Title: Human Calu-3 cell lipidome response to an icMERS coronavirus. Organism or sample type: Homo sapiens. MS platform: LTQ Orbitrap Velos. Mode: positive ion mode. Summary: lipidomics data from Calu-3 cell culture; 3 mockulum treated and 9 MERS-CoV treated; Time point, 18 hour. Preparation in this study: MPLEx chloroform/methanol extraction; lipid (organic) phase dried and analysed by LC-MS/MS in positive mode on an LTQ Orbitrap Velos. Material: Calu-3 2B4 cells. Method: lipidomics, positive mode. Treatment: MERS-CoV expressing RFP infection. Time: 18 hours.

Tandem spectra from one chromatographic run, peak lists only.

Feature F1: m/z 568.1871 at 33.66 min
355.2142: 47; 371.1396: 417; 484.1682: 41; 486.2020: 40; 493.3981: 40; 503.2386: 44; 507.5493: 82; 508.5549: 47; 510.4708: 67; 518.2455: 94; 519.2877: 1000; 549.6335: 81; 550.4976: 197; 551.5558: 107

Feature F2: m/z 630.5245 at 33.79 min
363.2710: 8; 364.2784: 7; 432.3391: 14; 433.3424: 9; 454.9723: 10; 475.3965: 27; 476.4031: 51; 477.4068: 27; 518.4017: 124; 519.4044: 117; 545.4628: 6; 615.5024: 5; 616.5080: 7; 630.5266: 1000

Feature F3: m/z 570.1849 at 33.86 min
371.2458: 199; 373.0906: 369; 484.7362: 64; 485.4409: 43; 512.3736: 88; 513.4100: 43; 514.4517: 69; 521.1825: 1000; 533.8123: 60; 534.6606: 52; 551.6391: 164; 552.4874: 216; 553.5010: 363; 561.8936: 181

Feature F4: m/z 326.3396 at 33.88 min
97.0862: 17; 133.0555: 24; 174.9864: 16; 221.2632: 15; 243.2966: 16; 250.9532: 262; 253.2402: 19; 267.0646: 124; 285.1328: 39; 291.1833: 29; 298.3393: 114; 309.2557: 163; 310.3089: 41; 326.3370: 1000

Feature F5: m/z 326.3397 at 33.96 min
107.1096: 69; 152.0636: 59; 192.2425: 61; 241.1313: 118; 251.0126: 366; 266.0561: 171; 267.0714: 226; 268.2964: 66; 284.2447: 109; 290.2880: 389; 291.3638: 288; 308.1807: 1000; 309.2878: 505; 318.3368: 78

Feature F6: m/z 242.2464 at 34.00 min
128.1160: 118; 162.1711: 191; 166.8708: 142; 182.0184: 600; 183.1453: 175; 187.1386: 188; 196.1215: 193; 200.0037: 278; 205.1195: 122; 206.1858: 168; 207.1490: 256; 214.1693: 175; 224.2278: 801; 225.1614: 1000

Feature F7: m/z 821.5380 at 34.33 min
135.8475: 88; 184.0722: 228; 266.0652: 120; 300.9273: 102; 379.9331: 90; 384.1510: 1000; 385.1553: 570; 509.8152: 92; 540.3102: 102; 557.2643: 97; 602.3209: 250; 603.3192: 762; 723.5238: 145; 776.3067: 123

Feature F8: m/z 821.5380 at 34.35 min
384.2541: 232; 385.1740: 370; 602.3439: 442; 603.4265: 1000; 604.2911: 96; 628.2468: 76; 636.6711: 93; 720.5692: 178; 723.6962: 302; 734.5961: 128; 761.5215: 145; 786.7260: 126; 803.6101: 169; 821.5433: 985

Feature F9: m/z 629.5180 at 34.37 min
363.2731: 18; 431.3353: 197; 461.3332: 26; 475.3972: 78; 487.3976: 26; 517.3956: 363; 543.4598: 77; 614.4971: 19; 629.5195: 1000

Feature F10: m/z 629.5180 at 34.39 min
364.2979: 40; 431.3678: 238; 461.3557: 54; 475.4572: 74; 487.4207: 80; 517.4073: 1000; 543.4562: 159

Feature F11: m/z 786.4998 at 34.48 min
183.9493: 133; 219.1125: 97; 350.0968: 704; 433.4178: 34; 435.4032: 34; 512.3210: 33; 568.2980: 1000; 601.5442: 51; 701.6790: 31; 730.5084: 51; 768.7586: 56; 769.8312: 40

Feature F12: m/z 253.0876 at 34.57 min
108.9259: 370; 116.9672: 239; 138.1279: 172; 168.9834: 1000; 178.1578: 140; 193.0022: 154; 195.0352: 174; 196.1685: 837; 211.0305: 140; 229.9227: 252; 235.1672: 146; 235.2167: 173; 236.1987: 202; 239.9185: 197

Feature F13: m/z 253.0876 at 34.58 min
59.0877: 128; 137.0703: 75; 138.0687: 55; 151.1108: 92; 168.9501: 89; 193.0090: 402; 195.0216: 500; 196.1870: 140; 207.2136: 76; 210.9997: 655; 217.2385: 131; 225.2066: 62; 235.1643: 1000; 236.2456: 137

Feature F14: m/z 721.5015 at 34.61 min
184.0194: 589; 285.1511: 611; 503.3635: 716; 532.3081: 497; 606.6857: 918; 636.3089: 516; 637.2673: 768; 661.0031: 436; 661.6434: 538; 663.5640: 408; 691.5007: 427; 703.6155: 1000; 704.5951: 536; 705.4396: 403

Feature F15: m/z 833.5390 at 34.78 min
590.9924: 36; 592.2807: 969; 648.2410: 1000; 649.2656: 32; 704.3691: 375

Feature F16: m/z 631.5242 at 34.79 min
431.3343: 22; 432.3380: 62; 433.3405: 38; 454.9730: 13; 475.3964: 32; 476.3998: 88; 477.4033: 37; 517.3956: 19; 518.3989: 115; 519.4007: 109; 544.4631: 30; 545.4640: 26; 558.4751: 14; 631.5258: 1000

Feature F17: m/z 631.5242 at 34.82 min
431.4268: 95; 432.4100: 223; 433.4138: 92; 462.4410: 56; 475.4950: 45; 476.4867: 129; 477.4868: 48; 488.5070: 78; 489.4977: 43; 517.5109: 222; 518.4952: 1000; 519.4545: 597; 544.5533: 157; 545.5527: 102

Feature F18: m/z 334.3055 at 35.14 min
111.0303: 69; 165.1985: 75; 209.2169: 203; 222.2016: 264; 242.0999: 70; 249.9717: 303; 252.0011: 78; 259.2697: 80; 276.3291: 159; 277.2564: 86; 293.2218: 78; 306.2398: 93; 316.3855: 1000; 317.2363: 306

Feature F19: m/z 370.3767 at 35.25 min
95.0847: 37; 97.1004: 30; 116.9674: 93; 195.0354: 1000; 268.9488: 69; 310.3076: 33; 310.9962: 77; 323.3303: 36; 329.0060: 79; 352.3557: 404; 353.0432: 42

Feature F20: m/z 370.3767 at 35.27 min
124.0632: 39; 194.9551: 91; 295.0112: 38; 310.0740: 38; 311.0148: 40; 323.3180: 51; 329.0014: 271; 334.3688: 105; 335.2838: 47; 352.3483: 1000; 353.2123: 172; 355.1437: 221

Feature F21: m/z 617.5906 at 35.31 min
320.2650: 1000; 505.4748: 163; 506.5177: 45; 532.8727: 43; 557.2808: 48; 559.4708: 56; 573.2024: 38; 599.5468: 116; 600.5455: 40

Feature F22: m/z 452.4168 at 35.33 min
259.0477: 120; 367.0816: 92; 368.0850: 114; 371.2345: 86; 392.3423: 110; 394.2826: 227; 395.0356: 104; 405.4525: 210; 406.4588: 89; 410.4443: 80; 416.3196: 95; 434.3387: 1000; 435.3229: 712; 436.2390: 73

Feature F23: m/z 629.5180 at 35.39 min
364.3815: 43; 431.4189: 229; 432.4326: 90; 461.4454: 53; 475.5127: 56; 476.5042: 33; 487.5251: 78; 488.5264: 37; 517.5308: 1000; 518.4320: 469; 543.5468: 142; 544.5338: 77

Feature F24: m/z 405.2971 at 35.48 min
84.9982: 376; 99.0431: 461; 113.0142: 464; 127.0646: 530; 140.9997: 564; 148.9279: 671; 247.0244: 1000; 261.0264: 869; 275.0489: 759; 279.2153: 195; 289.1138: 682; 307.2372: 224; 387.2267: 748; 388.2586: 174

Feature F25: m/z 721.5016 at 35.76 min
183.9563: 621; 504.3444: 387; 532.2416: 377; 582.1381: 308; 606.6234: 474; 636.0775: 693; 637.2803: 460; 661.4544: 590; 663.5029: 313; 677.3523: 220; 679.2628: 311; 703.4944: 1000; 704.5941: 340; 705.4980: 389

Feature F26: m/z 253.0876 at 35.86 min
59.0736: 277; 138.0746: 122; 139.1026: 54; 169.0704: 80; 179.1172: 52; 193.0744: 432; 195.0083: 554; 196.1521: 240; 207.1394: 145; 210.9510: 536; 217.1659: 211; 218.2173: 85; 235.1561: 1000; 236.1446: 228

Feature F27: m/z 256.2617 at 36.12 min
88.0488: 91; 102.0655: 121; 111.0692: 74; 116.0736: 141; 196.1111: 231; 210.1793: 114; 212.0277: 80; 214.1032: 136; 215.1221: 78; 220.2051: 235; 221.1846: 366; 238.2105: 854; 239.1893: 1000; 256.2577: 518

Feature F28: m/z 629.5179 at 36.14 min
363.2736: 17; 431.3350: 187; 452.9734: 31; 453.9752: 11; 461.3329: 23; 475.3972: 77; 487.3974: 24; 517.3949: 355; 543.4595: 64; 557.4730: 11; 614.4961: 13; 629.5186: 1000

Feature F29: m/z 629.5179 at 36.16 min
364.3259: 44; 431.3842: 220; 461.3406: 64; 475.4858: 63; 487.4890: 76; 517.4395: 1000; 518.4567: 166; 543.4960: 140

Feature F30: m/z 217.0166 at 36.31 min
87.0826: 34; 115.0775: 40; 120.8329: 79; 129.0756: 60; 155.0669: 556; 157.0587: 885; 158.0397: 150; 159.1210: 53; 173.0726: 710; 175.1066: 149; 176.0273: 163; 189.1198: 55; 199.1458: 1000; 200.0846: 33

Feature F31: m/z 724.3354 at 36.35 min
361.2887: 157; 364.2957: 676; 599.5798: 240; 600.6887: 270; 625.5306: 351; 626.6179: 208; 639.4285: 286; 640.2483: 233; 665.0304: 163; 666.0629: 179; 666.6887: 149; 689.5763: 219; 706.3669: 1000; 707.5737: 770

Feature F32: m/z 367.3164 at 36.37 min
123.0605: 104; 137.0660: 72; 153.0732: 64; 191.1567: 101; 206.9857: 86; 283.2077: 73; 293.1016: 66; 307.1706: 120; 308.9543: 273; 331.2889: 242; 339.8627: 126; 349.2796: 841; 350.2678: 75; 367.3218: 1000

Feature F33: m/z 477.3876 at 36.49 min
123.0388: 54; 151.1389: 46; 391.9471: 55; 393.0909: 49; 405.3773: 68; 417.3120: 178; 419.4651: 117; 431.4534: 75; 441.5046: 101; 458.5375: 63; 459.5024: 1000; 460.4507: 261

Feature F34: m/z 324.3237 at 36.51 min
97.0985: 66; 109.0111: 70; 153.1214: 66; 212.1903: 107; 226.2502: 73; 240.2094: 91; 251.2985: 125; 253.2750: 125; 254.2366: 104; 268.2981: 114; 271.2132: 746; 289.2679: 495; 306.2086: 250; 307.2740: 1000

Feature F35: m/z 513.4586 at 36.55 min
402.2801: 223; 441.2891: 34; 455.1202: 74; 457.2737: 57; 458.2896: 1000; 495.5361: 129; 496.5069: 57

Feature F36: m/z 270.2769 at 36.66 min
102.1157: 101; 128.1591: 67; 137.0666: 68; 184.9133: 166; 187.0779: 77; 195.1428: 72; 207.0233: 265; 210.2202: 105; 211.0934: 90; 225.2320: 142; 228.1021: 96; 235.2222: 136; 252.1950: 806; 253.2208: 1000

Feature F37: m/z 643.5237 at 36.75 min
460.5408: 36; 475.4548: 43; 512.4828: 35; 527.4892: 426; 531.3768: 238; 541.4342: 50; 557.5385: 47; 583.4808: 134; 587.4449: 70; 598.5060: 1000; 599.1545: 32; 613.5136: 736; 625.4758: 75; 626.5042: 53

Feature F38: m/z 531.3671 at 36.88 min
96.9873: 399; 128.9527: 1000; 134.0808: 454; 206.8548: 474; 337.8127: 385; 430.3735: 419; 488.3298: 672

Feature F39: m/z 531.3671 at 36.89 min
446.0654: 236; 446.9726: 223; 457.5151: 89; 458.5298: 109; 471.5299: 190; 473.1307: 355; 473.8398: 140; 475.4018: 165; 487.4867: 109; 488.4368: 192; 495.3395: 132; 512.4661: 80; 513.5021: 1000; 514.3770: 305

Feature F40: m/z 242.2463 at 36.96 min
96.1003: 94; 102.0820: 83; 125.0083: 84; 168.0707: 71; 169.0837: 84; 182.0349: 315; 183.0760: 94; 185.0466: 110; 194.1720: 77; 200.0658: 143; 206.1154: 154; 214.1326: 104; 224.0889: 648; 225.1468: 1000

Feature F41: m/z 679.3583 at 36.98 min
183.9927: 358; 416.1793: 181; 490.4703: 174; 537.3634: 151; 539.6794: 156; 594.7955: 164; 619.6301: 171; 622.4840: 193; 633.5828: 135; 643.6434: 158; 657.0275: 258; 661.0181: 296; 661.7712: 1000; 662.5646: 698

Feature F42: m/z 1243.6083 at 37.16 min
566.2910: 47; 621.3530: 575; 622.3190: 1000; 623.3349: 633

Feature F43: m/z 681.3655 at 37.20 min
341.1696: 45; 547.0743: 36; 562.6516: 46; 609.3867: 34; 621.3885: 1000; 622.3718: 461; 624.3201: 38; 625.4125: 61; 639.4006: 118; 645.4032: 72; 662.7562: 62; 663.5721: 266; 664.3748: 50; 672.8470: 87

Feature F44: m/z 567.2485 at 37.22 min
271.1580: 38; 272.1843: 56; 273.1624: 38; 280.0894: 33; 335.1956: 49; 336.1876: 77; 337.1608: 66; 454.1553: 49; 455.1497: 52; 509.2643: 78; 510.2391: 573; 511.2144: 1000

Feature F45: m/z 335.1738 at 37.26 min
205.0321: 47; 213.1286: 41; 215.1054: 70; 223.0157: 224; 243.1332: 379; 255.2062: 33; 271.1910: 255; 277.1378: 141; 279.1012: 1000; 281.0970: 77

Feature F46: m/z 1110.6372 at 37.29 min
489.2526: 670; 491.0494: 268; 572.4164: 218; 647.3943: 226; 785.5894: 251; 826.3085: 309; 827.3836: 301; 980.7424: 328; 1025.3560: 613; 1026.3066: 359; 1049.0972: 224; 1051.4504: 238; 1066.8914: 409; 1092.7764: 1000

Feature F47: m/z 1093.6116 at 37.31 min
249.0049: 71; 305.1219: 101; 361.1815: 381; 417.2631: 283; 473.3329: 1000; 621.3607: 354

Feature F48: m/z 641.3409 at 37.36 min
434.2131: 32; 581.4425: 40; 585.3669: 50; 623.5359: 87; 624.4019: 1000

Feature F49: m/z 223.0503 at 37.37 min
140.9935: 104; 143.0523: 113; 157.0492: 60; 158.9883: 437; 179.0304: 61; 182.9808: 77; 195.1123: 35; 204.9900: 1000

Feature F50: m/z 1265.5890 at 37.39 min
643.3902: 620; 644.3593: 1000; 645.3166: 613

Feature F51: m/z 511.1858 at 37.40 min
223.0511: 979; 224.0546: 790; 225.0567: 206; 241.0619: 108; 242.0649: 89; 279.1133: 170; 280.1169: 237; 298.1276: 110; 398.0618: 194; 399.0638: 90; 453.1206: 163; 454.1244: 1000; 455.1267: 488; 511.1893: 708

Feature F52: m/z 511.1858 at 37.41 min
223.0273: 119; 224.0399: 101; 279.1373: 53; 280.1353: 83; 398.1172: 47; 453.3071: 213; 454.1967: 1000; 455.1336: 363

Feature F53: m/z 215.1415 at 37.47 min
57.0304: 134; 145.0835: 47; 157.1358: 51; 159.0171: 1000; 173.0739: 92; 187.0688: 136; 197.0891: 106

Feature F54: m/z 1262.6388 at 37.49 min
642.1328: 37; 683.1296: 38; 761.2786: 38; 951.4993: 1000; 952.3319: 826; 953.2695: 273; 1057.8000: 85; 1086.0461: 58; 1087.4841: 101; 1177.4744: 44; 1202.6647: 80; 1205.9695: 43; 1220.7125: 159; 1245.1478: 115

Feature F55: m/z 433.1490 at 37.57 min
215.0545: 99; 222.9716: 107; 244.9204: 150; 279.0611: 280; 321.0233: 358; 377.0779: 1000

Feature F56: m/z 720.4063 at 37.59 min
184.0083: 66; 621.3470: 1000; 702.4852: 42

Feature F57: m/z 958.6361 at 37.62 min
215.1420: 88; 223.0510: 154; 271.2043: 162; 279.1133: 258; 335.1753: 188; 338.3420: 50; 433.1501: 80; 453.1204: 253; 509.1826: 943; 565.2460: 204; 621.3075: 1000

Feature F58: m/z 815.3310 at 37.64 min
92.8965: 40; 116.9677: 214; 184.0727: 674; 195.0354: 1000; 208.9281: 47; 263.9199: 44; 269.9034: 60; 397.0302: 49; 565.2343: 48; 627.9721: 47; 671.3196: 46; 721.3575: 54; 789.4645: 48; 792.7828: 59

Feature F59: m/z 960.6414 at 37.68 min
340.3589: 44; 621.3955: 384; 622.3630: 1000; 623.3300: 820

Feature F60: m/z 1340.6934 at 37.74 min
705.3242: 61; 719.4020: 944; 720.3459: 1000; 721.1662: 121; 895.7502: 80; 989.0814: 78; 1029.8229: 63; 1149.6285: 60; 1176.5754: 101; 1255.5361: 161; 1280.1573: 97; 1309.1705: 72; 1315.0215: 76; 1322.9445: 76

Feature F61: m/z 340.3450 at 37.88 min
303.3637: 38; 304.3654: 84; 305.3594: 498; 322.3778: 139; 323.3641: 1000

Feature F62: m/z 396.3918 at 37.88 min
143.0851: 41; 159.0799: 126; 175.0149: 58; 195.0559: 32; 205.0405: 68; 223.0510: 1000; 239.0458: 41; 241.0615: 249; 284.3297: 34

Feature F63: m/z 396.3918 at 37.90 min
130.0510: 31; 159.0421: 42; 223.0456: 1000; 239.1805: 56; 241.0393: 106; 282.2511: 39; 310.8467: 51; 312.1025: 31; 323.2685: 33; 324.3398: 33; 337.2544: 38; 360.4183: 42; 378.3852: 306; 379.3747: 66

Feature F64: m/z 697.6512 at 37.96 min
577.6860: 167; 599.6544: 1000; 600.6807: 323; 612.4290: 176; 613.4162: 183; 637.6342: 483; 638.7731: 425; 639.5680: 149; 640.2675: 129; 655.4709: 663; 656.5248: 139; 679.5682: 419; 680.4211: 749; 681.4687: 134

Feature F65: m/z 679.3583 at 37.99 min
265.0280: 133; 325.3142: 112; 341.4234: 142; 472.5382: 117; 478.2164: 363; 539.6576: 121; 594.1938: 150; 600.5873: 124; 605.6226: 148; 619.7603: 228; 621.5110: 139; 623.3008: 299; 661.6672: 663; 662.7413: 1000

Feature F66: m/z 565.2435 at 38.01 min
215.1615: 33; 271.1366: 91; 279.0710: 53; 335.1639: 154; 453.1648: 71; 509.2024: 1000

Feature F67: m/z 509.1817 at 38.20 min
223.0178: 143; 237.0486: 48; 238.0692: 39; 279.1336: 87; 397.0536: 50; 453.1649: 1000; 460.1998: 237; 490.7210: 34; 491.4731: 54

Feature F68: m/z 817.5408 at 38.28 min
219.1378: 96; 575.3436: 35; 576.3314: 801; 631.0529: 33; 632.3616: 1000; 688.3506: 185

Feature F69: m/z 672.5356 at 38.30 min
363.2887: 53; 475.4616: 507; 476.5049: 45; 500.4829: 44; 501.4855: 91; 560.4748: 1000; 612.6309: 227; 613.5731: 58; 657.5671: 32

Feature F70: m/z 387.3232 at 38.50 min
173.0523: 84; 201.1043: 1000; 202.0713: 47; 219.1563: 115; 369.3634: 91; 370.4399: 65

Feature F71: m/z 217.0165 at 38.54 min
111.0127: 121; 115.1405: 69; 129.1002: 102; 129.9552: 39; 147.1789: 91; 155.0098: 704; 156.9709: 1000; 157.9185: 175; 161.0669: 47; 173.0527: 848; 175.0328: 118; 176.0138: 249; 189.1537: 107; 199.0415: 608

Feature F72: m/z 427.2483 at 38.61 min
164.9847: 33; 179.0004: 181; 180.9795: 39; 194.9951: 146; 197.0107: 49; 210.9900: 61; 247.0626: 199; 261.0783: 82; 263.0575: 123; 265.0729: 89; 277.0730: 32; 279.0886: 62; 329.1406: 42; 427.2496: 1000

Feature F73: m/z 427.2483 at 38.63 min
179.0010: 713; 194.9631: 279; 247.0666: 987; 261.0724: 935; 263.0561: 249; 265.1547: 105; 269.1780: 365; 277.0886: 145; 279.0805: 174; 329.1661: 1000; 330.1503: 115; 345.2167: 212; 347.2420: 186; 409.3883: 338

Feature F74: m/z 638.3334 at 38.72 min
337.0234: 41; 393.0842: 76; 394.0896: 56; 525.1777: 76; 526.1808: 298; 581.2394: 116; 582.2436: 1000

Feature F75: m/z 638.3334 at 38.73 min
526.1902: 52; 581.2426: 154; 582.2791: 1000; 620.5270: 83; 621.4731: 153

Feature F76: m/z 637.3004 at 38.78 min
147.1165: 33; 337.0219: 137; 393.0845: 284; 469.1148: 72; 525.1770: 547; 581.2401: 1000; 637.3011: 71

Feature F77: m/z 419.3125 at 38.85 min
71.0317: 106; 85.0684: 289; 113.1273: 44; 127.0080: 802; 141.0236: 53; 148.9316: 112; 261.0681: 61; 275.0213: 1000; 289.0185: 71; 293.1059: 445

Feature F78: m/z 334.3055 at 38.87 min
107.1315: 81; 109.0841: 82; 151.1391: 93; 178.0099: 90; 192.1675: 165; 193.0047: 112; 202.2571: 99; 274.1405: 191; 276.0893: 196; 288.2608: 163; 289.1945: 153; 291.3591: 322; 306.2518: 94; 316.2964: 1000

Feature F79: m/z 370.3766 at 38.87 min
95.0846: 32; 116.9675: 120; 128.9528: 52; 195.0353: 1000; 268.9488: 65; 282.3122: 34; 300.3243: 89; 310.9947: 74; 314.3140: 40; 329.0056: 97; 352.3558: 138; 353.0419: 41

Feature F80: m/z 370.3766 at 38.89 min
109.1300: 41; 195.0603: 107; 201.9615: 47; 282.2744: 96; 284.9176: 52; 288.9563: 41; 294.9738: 91; 296.2851: 58; 300.3223: 244; 314.2540: 79; 329.1038: 344; 334.9308: 58; 352.3286: 1000; 353.2517: 215

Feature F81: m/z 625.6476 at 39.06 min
128.9532: 30; 312.3249: 550; 313.3283: 1000; 314.3314: 535

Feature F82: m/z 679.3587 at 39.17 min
285.2032: 74; 373.2081: 94; 505.5479: 92; 521.2145: 70; 575.5656: 109; 594.2264: 143; 619.2672: 87; 620.1542: 98; 621.4725: 405; 623.4703: 80; 644.7166: 67; 657.0931: 67; 661.4527: 1000; 662.5750: 408

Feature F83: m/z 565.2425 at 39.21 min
241.2483: 32; 271.2325: 79; 279.1666: 55; 335.2223: 147; 453.2497: 51; 509.2219: 1000; 546.6233: 66; 547.4990: 141; 548.3425: 95

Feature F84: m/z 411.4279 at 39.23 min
100.0633: 222; 216.9647: 772; 218.0291: 135; 239.1626: 97; 326.7915: 92; 329.2498: 136; 333.2057: 63; 351.2534: 272; 353.4011: 102; 369.2546: 96; 375.3567: 128; 376.4103: 64; 393.3513: 1000; 394.3521: 327

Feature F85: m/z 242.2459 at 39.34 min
102.1301: 53; 116.0817: 79; 122.0875: 73; 139.9580: 53; 178.9273: 47; 181.9818: 243; 183.0902: 58; 188.1911: 56; 196.1436: 61; 199.9781: 79; 201.1350: 90; 206.2019: 121; 224.1879: 638; 225.1552: 1000

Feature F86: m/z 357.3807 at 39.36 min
213.0804: 32; 231.2352: 52; 237.2064: 44; 245.2934: 43; 256.9403: 35; 269.1359: 53; 293.2186: 41; 297.3110: 77; 312.3447: 61; 314.1697: 62; 315.3331: 31; 339.3564: 1000; 340.3185: 126

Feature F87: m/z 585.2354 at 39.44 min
211.1392: 327; 340.0242: 215; 566.4729: 43; 568.1582: 1000

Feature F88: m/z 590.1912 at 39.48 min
255.1879: 99; 427.3617: 91; 504.8031: 323; 505.5941: 102; 515.4826: 86; 529.7015: 153; 530.6713: 141; 531.7107: 117; 532.5209: 84; 546.3088: 124; 547.3030: 111; 571.5638: 648; 572.5445: 919; 573.5078: 1000

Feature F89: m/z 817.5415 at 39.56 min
381.2395: 47; 459.3042: 141; 479.2046: 171; 507.2726: 49; 576.3414: 142; 631.7286: 63; 632.5117: 275; 688.3498: 1000; 743.4536: 82; 744.5244: 524; 774.1706: 41; 799.5428: 223; 800.6332: 228; 817.5508: 183

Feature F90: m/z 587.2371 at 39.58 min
211.1082: 176; 212.2142: 60; 213.2237: 47; 340.0375: 41; 342.0042: 135; 447.4308: 79; 474.5474: 88; 568.7736: 105; 570.0854: 1000

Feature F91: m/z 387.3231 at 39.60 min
173.0644: 112; 201.1012: 1000; 219.1098: 82; 331.1949: 61; 369.3674: 73
